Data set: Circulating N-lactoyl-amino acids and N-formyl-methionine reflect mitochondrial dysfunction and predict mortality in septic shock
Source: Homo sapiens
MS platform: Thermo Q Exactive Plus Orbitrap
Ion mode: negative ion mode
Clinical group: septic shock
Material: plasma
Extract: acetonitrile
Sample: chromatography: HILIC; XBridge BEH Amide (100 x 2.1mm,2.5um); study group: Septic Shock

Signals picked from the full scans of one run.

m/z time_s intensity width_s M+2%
815.943 375 3.0e5 15 -
681.459 375 1.9e5 8 -
413.170 376 3.9e5 5 -
163.062 376 3.9e5 5 -
598.955 376 3.0e5 14 -
115.076 376 1.8e5 201 -
868.926 376 1.7e5 18 -
663.047 377 6.9e5 3 -
368.977 377 6.3e5 15 -
113.024 377 3.3e5 18 -
131.046 379 7.0e5 9 -
217.030 379 7.0e5 3 -
118.051 379 4.8e5 3 -
117.019 379 4.8e5 5 -
119.035 379 4.1e5 544 -
104.036 379 3.5e5 5 -
166.984 379 3.5e5 7 -
71.014 379 3.4e5 17 -
72.993 379 3.1e5 12 -
125.024 379 2.9e5 3 -
176.044 379 2.5e5 12 -
164.978 379 2.1e5 14 -
539.034 379 2.1e5 5 -
93.046 379 2.0e5 10 -
177.041 379 1.8e5 7 -
80.012 379 1.6e5 15 -
143.035 379 1.3e5 16 -
113.036 379 1.2e5 21 -
90.019 379 1.1e5 128 -
357.030 379 1.1e5 5 -
90.010 379 7.6e4 22 -
622.039 379 7.5e4 5 -
97.030 379 6.4e4 7 -
102.038 379 6.1e4 11 -
649.095 380 5.8e5 5 36
132.030 380 4.8e5 30 -
671.077 380 4.6e5 5 31
693.059 380 3.5e5 5 -
515.098 380 2.4e5 5 -
85.030 380 2.1e5 27 -
457.031 380 1.9e5 6 -
117.016 380 1.7e5 7 -
221.067 380 1.7e5 45 -
261.059 380 1.5e5 6 -
395.056 380 1.5e5 6 -
695.058 380 1.5e5 4 -
158.939 380 1.3e5 4 -
733.051 380 1.2e5 4 -
253.032 380 1.1e5 5 -
78.265 380 1.1e5 5 -
99.009 380 9.9e4 15 -
121.044 380 9.4e4 5 -
496.179 380 8.4e4 7 -
515.015 380 8.1e4 5 -
228.024 380 7.7e4 5 -
433.012 380 7.5e4 4 -
247.094 380 6.7e4 5 -
256.055 380 5.9e4 5 -
597.018 380 4.4e4 5 -
627.113 381 5.4e5 5 42
115.004 381 3.4e5 7 -
147.030 381 3.4e5 7 -
173.009 381 3.3e5 7 -
351.009 381 2.3e5 6 -
135.027 381 1.9e5 7 -
431.023 381 1.8e5 6 -
261.073 381 1.8e5 7 -
173.057 381 1.3e5 6 -
391.001 381 7.1e4 5 -
283.030 381 6.9e4 6 -
157.994 381 5.7e4 19 -
174.041 381 5.1e4 5 -
125.036 381 5.0e4 8 -
228.932 381 3.2e4 10 -
101.061 382 8.5e5 17 -
100.986 382 6.4e5 22 -
129.092 382 6.3e4 20 -
163.025 382 4.9e4 17 -
152.047 382 4.0e4 17 -
396.115 383 1.5e5 5 -
114.933 383 1.2e5 6 -
248.973 383 9.6e4 20 -
149.045 383 4.2e4 16 -
94.005 383 3.2e4 16 -
204.971 384 4.0e5 16 -
94.981 384 3.1e5 16 -
270.943 384 1.4e5 13 -
126.905 384 7.3e4 23 -
216.922 384 5.6e4 5 -
199.170 384 4.0e4 17 -
144.066 384 3.0e4 14 -
255.060 386 2.3e5 7 -
141.074 386 1.9e5 5 -
508.219 386 1.8e5 11 -
255.048 386 1.3e5 9 -
310.935 386 6.0e4 10 -
136.040 386 4.8e4 19 -
458.910 386 4.8e4 10 -
680.958 386 3.5e4 5 -
298.106 386 3.3e4 5 -
233.078 387 7.0e5 7 -
215.068 387 5.4e5 7 -
286.974 387 3.0e5 17 -
118.041 387 1.5e5 22 -
434.948 387 1.3e5 14 -
389.126 387 1.2e5 12 -
285.990 387 1.2e5 10 -
277.042 387 8.3e4 9 -
123.048 387 7.7e4 16 -
352.146 387 7.0e4 9 -
146.966 387 6.2e4 9 -
171.041 387 5.0e4 6 -
239.040 387 4.7e4 10 -
384.951 387 4.6e4 14 -
178.072 387 4.3e4 13 -
359.045 387 4.3e4 5 -
622.916 387 4.2e4 6 -
132.020 387 4.0e4 16 -
415.142 387 3.8e4 10 -
540.913 387 3.8e4 7 -
184.073 387 3.2e4 16 -
353.149 388 5.2e5 11 -
185.076 388 4.2e5 12 -
416.145 388 2.8e5 11 -
413.171 388 1.8e5 10 -
229.094 388 1.7e5 12 -
352.946 388 1.3e5 15 -
262.955 388 9.3e4 13 -
435.153 388 8.5e4 10 -
392.938 388 6.7e4 11 -
474.941 388 6.5e4 9 -
117.056 388 5.9e4 22 -
344.958 388 5.9e4 9 -
302.948 388 5.4e4 7 -
101.981 388 5.2e4 9 -
426.961 388 4.3e4 7 -
614.986 388 3.9e4 6 -
556.944 388 3.8e4 7 -
368.920 388 3.3e4 13 -
450.922 388 3.3e4 5 -
344.006 389 2.8e5 6 -
220.945 389 6.7e4 13 -
335.139 389 6.7e4 11 -
318.020 391 8.0e4 9 -
274.105 391 5.8e4 6 -
114.980 391 5.4e4 16 -
365.988 391 4.3e4 5 -
126.031 391 4.0e4 20 -
84.951 391 3.1e4 15 -
296.038 392 8.6e5 9 7
364.951 392 1.2e5 8 -
306.910 392 8.3e4 6 -
236.078 392 7.6e4 9 -
388.913 392 6.9e4 8 -
404.944 392 6.9e4 8 -
411.020 392 6.6e4 6 -
566.811 392 4.6e4 5 -
342.998 392 4.5e4 8 -
476.966 392 4.5e4 6 -
433.002 392 4.3e4 6 -
224.906 392 4.3e4 6 -
136.953 392 3.9e4 6 -
486.947 392 3.5e4 8 -
546.876 392 3.3e4 5 -
116.929 393 8.2e5 13 -
216.910 393 7.2e5 5 -
194.906 393 6.1e5 8 -
178.963 393 3.5e5 8 -
282.949 393 3.5e5 8 -
260.873 393 3.4e5 6 -
238.892 393 3.3e5 5 -
194.928 393 2.9e5 5 -
240.938 393 2.1e5 8 -
98.965 393 1.7e5 6 -
342.877 393 1.7e5 6 -
322.941 393 1.6e5 8 -
97.960 393 1.6e5 6 -
632.205 393 1.4e5 6 -
174.937 393 1.3e5 7 -
358.841 393 1.1e5 5 -
402.805 393 9.9e4 5 -
380.823 393 9.3e4 5 -
117.929 393 8.9e4 13 -
79.958 393 8.7e4 11 -
134.916 393 6.8e4 10 -
120.938 393 6.7e4 6 -
382.869 393 6.2e4 6 -
424.880 393 6.1e4 6 -
299.025 393 5.0e4 6 -
276.847 393 4.7e4 5 -
464.872 393 4.4e4 5 -
112.040 393 3.9e4 19 -
134.895 393 3.9e4 8 -
236.953 393 3.9e4 13 -
454.984 393 3.7e4 6 -
358.851 393 3.6e4 5 -
119.976 393 3.6e4 8 -
180.943 393 3.5e4 6 -
448.841 393 3.0e4 5 -
195.906 394 9.1e4 8 -
298.922 394 6.9e4 6 -
446.955 394 4.2e4 8 -
192.912 394 3.1e4 9 -
227.104 394 3.1e4 11 -
172.958 396 8.0e5 15 -
154.947 396 1.2e5 14 -
173.958 396 9.2e4 4 -
232.979 396 6.2e4 13 -
134.047 396 5.1e4 19 -
272.883 396 4.8e4 13 -
174.955 396 4.6e4 14 -
338.915 396 4.4e4 6 -
143.991 396 3.6e4 11 -
208.935 396 3.2e4 13 -
335.048 398 8.8e5 4 -
129.019 398 4.5e5 10 -
88.988 398 3.2e5 5 -
88.040 398 2.5e5 30 -
86.025 398 1.2e5 22 -
142.020 399 6.6e5 7 -
112.937 399 3.6e5 5 -
97.041 399 3.3e5 37 -
233.078 401 8.7e5 9 -
935.194 401 3.7e5 10 -
347.004 401 3.6e5 19 -
123.545 401 1.9e5 8 -
99.020 401 1.1e5 30 -
643.104 402 8.6e5 9 -
157.098 402 4.6e5 7 -
114.056 402 4.3e5 8 -
86.025 402 3.5e5 5 -
101.048 402 2.3e5 6 -
201.088 402 2.1e5 7 -
87.032 402 2.0e5 7 -
73.023 402 1.9e5 7 -
171.078 402 1.4e5 6 -
129.067 402 9.5e4 8 -
164.510 403 8.6e5 6 -
159.114 403 8.4e5 7 -
340.022 403 7.0e5 3 -
203.104 403 5.4e5 7 -
625.115 403 3.4e5 6 -
168.006 403 3.3e5 6 -
77.298 403 3.2e5 6 -
82.259 403 3.0e5 6 -
681.050 403 3.0e5 8 -
174.041 403 2.9e5 7 -
311.019 403 2.8e5 6 -
203.068 403 2.5e5 8 -
169.977 403 2.4e5 6 -
173.057 403 2.0e5 8 -
102.020 403 1.8e5 8 -
272.065 403 1.3e5 6 -
100.041 403 1.1e5 9 -
116.072 403 1.1e5 49 -
116.035 403 1.0e5 19 -
157.062 403 9.3e4 9 -
165.010 404 6.5e5 6 -
721.068 404 6.4e5 6 -
369.060 404 3.8e5 10 -
337.021 404 3.8e5 5 -
366.987 404 3.0e5 8 -
91.030 404 2.4e5 9 -
244.001 404 2.4e5 6 -
237.007 404 2.1e5 13 -
636.085 404 1.5e5 9 -
74.025 404 1.4e5 29 -
973.141 404 1.4e5 7 -
160.025 404 1.3e5 20 -
189.088 404 1.2e5 10 -
175.072 404 8.0e4 12 -
329.231 405 3.1e5 5 -
328.836 405 2.6e5 3 -
215.010 405 1.3e5 296 -
99.009 406 6.9e4 313 -
121.030 407 2.7e5 549 -
957.176 407 1.0e5 7 -
275.125 407 8.2e4 5 -
83.025 409 6.0e5 6 -
77.015 409 4.0e4 6 -
205.035 410 7.1e5 13 -
307.078 410 3.8e5 7 -
96.970 410 3.5e5 8 -
627.139 410 1.6e5 10 -
665.085 410 1.6e5 10 -
348.999 410 9.1e4 16 -
126.017 410 8.8e4 256 -
703.034 410 8.2e4 10 -
141.022 410 6.5e4 13 -
130.087 410 5.6e4 67 -
293.998 410 3.9e4 8 -
123.049 410 3.3e4 32 -
335.048 411 6.2e5 22 -
433.015 411 2.4e5 14 -
149.009 411 2.3e5 13 -
305.063 411 1.6e5 5 -
272.072 411 1.3e5 9 -
143.108 411 1.2e5 275 -
687.068 411 1.0e5 11 -
122.025 411 1.0e5 241 -
158.993 411 6.1e4 8 -
210.034 411 5.7e4 11 -
725.017 411 5.3e4 7 -
137.996 411 3.7e4 49 -
519.040 411 3.5e4 7 -
173.009 412 6.3e5 12 -
449.153 412 5.6e5 6 -
190.036 412 3.5e5 21 -
135.027 412 1.1e5 21 -
649.121 412 8.2e4 13 -
117.016 412 7.9e4 22 -
709.051 412 7.6e4 13 -
224.073 412 7.4e4 6 -
136.052 412 5.7e4 251 -
141.011 412 5.6e4 25 -
731.033 412 5.1e4 14 -
175.025 412 4.9e4 22 -
671.103 412 4.6e4 13 -
293.045 412 4.3e4 10 -
141.072 412 4.1e4 34 -
141.011 412 3.9e4 7 -
240.007 412 3.1e4 11 -
156.991 413 7.2e5 25 -
357.030 413 3.2e5 37 -
88.988 413 1.6e5 21 -
294.994 413 1.3e5 8 -
515.018 413 7.1e4 19 -
158.989 413 6.1e4 70 -
82.954 413 6.1e4 80 -
199.170 413 5.1e4 279 -
154.999 413 4.6e4 10 -
530.993 413 3.4e4 16 -
239.077 413 3.4e4 66 -
103.040 415 7.7e5 457 -
147.030 415 4.0e5 15 -
96.960 415 4.0e5 19 -
85.005 415 3.7e5 139 -
87.009 415 2.9e5 429 -
299.025 415 1.5e5 12 -
191.012 415 1.5e5 10 -
392.132 415 1.1e5 5 -
261.073 415 8.9e4 10 -
145.014 415 6.8e4 16 -
190.931 415 6.5e4 12 -
166.015 415 5.4e4 17 -
98.949 415 5.2e4 32 -
80.012 415 5.0e4 22 -
236.988 415 4.9e4 12 -
195.562 415 3.7e4 5 -
300.005 415 3.3e4 12 -
434.019 415 3.3e4 10 -
693.084 415 3.1e4 14 -
342.000 416 4.7e5 15 -
134.018 416 1.1e5 25 -
351.022 416 1.1e5 32 -
335.158 416 6.0e4 7 -
141.023 416 5.3e4 45 -
165.019 416 5.1e4 394 -
177.041 416 4.6e4 62 -
164.978 416 3.9e4 69 -
101.025 417 3.4e5 384 -
296.038 417 3.2e5 12 -
373.003 417 1.2e5 42 -
537.010 417 4.1e4 30 -
256.237 417 3.5e4 258 -
293.136 418 1.1e5 10 -
455.007 418 8.5e4 55 -
146.046 418 8.3e4 33 -
299.156 418 6.2e4 10 -
200.987 418 4.8e4 70 -
103.004 418 4.5e4 158 -
377.002 418 3.2e4 10 -
439.033 419 1.5e5 33 -
165.041 419 9.5e4 128 -
140.961 419 4.1e4 24 -
157.994 419 3.9e4 67 -
521.036 421 5.7e4 41 -
141.012 421 4.6e4 66 -
200.945 421 3.5e4 67 -
135.030 422 3.1e5 115 -
307.151 422 2.5e5 10 -
313.172 423 1.4e5 10 -
195.044 423 4.9e4 35 -
187.109 423 4.4e4 6 -
118.942 423 3.3e4 71 -
155.046 425 4.3e5 105 -
239.017 425 4.0e5 13 10
126.905 425 5.9e4 229 -
320.062 426 4.2e4 5 -
107.046 430 8.7e4 91 -
202.120 432 6.1e4 14 -
722.708 435 5.0e4 13 -
426.961 435 3.9e4 61 -
194.104 436 8.2e4 10 -
114.980 436 7.1e4 84 -
195.061 436 4.5e4 36 -
142.996 439 7.8e4 77 -
116.960 439 3.7e4 77 -
328.985 440 1.5e5 65 -
344.959 440 7.2e4 66 -
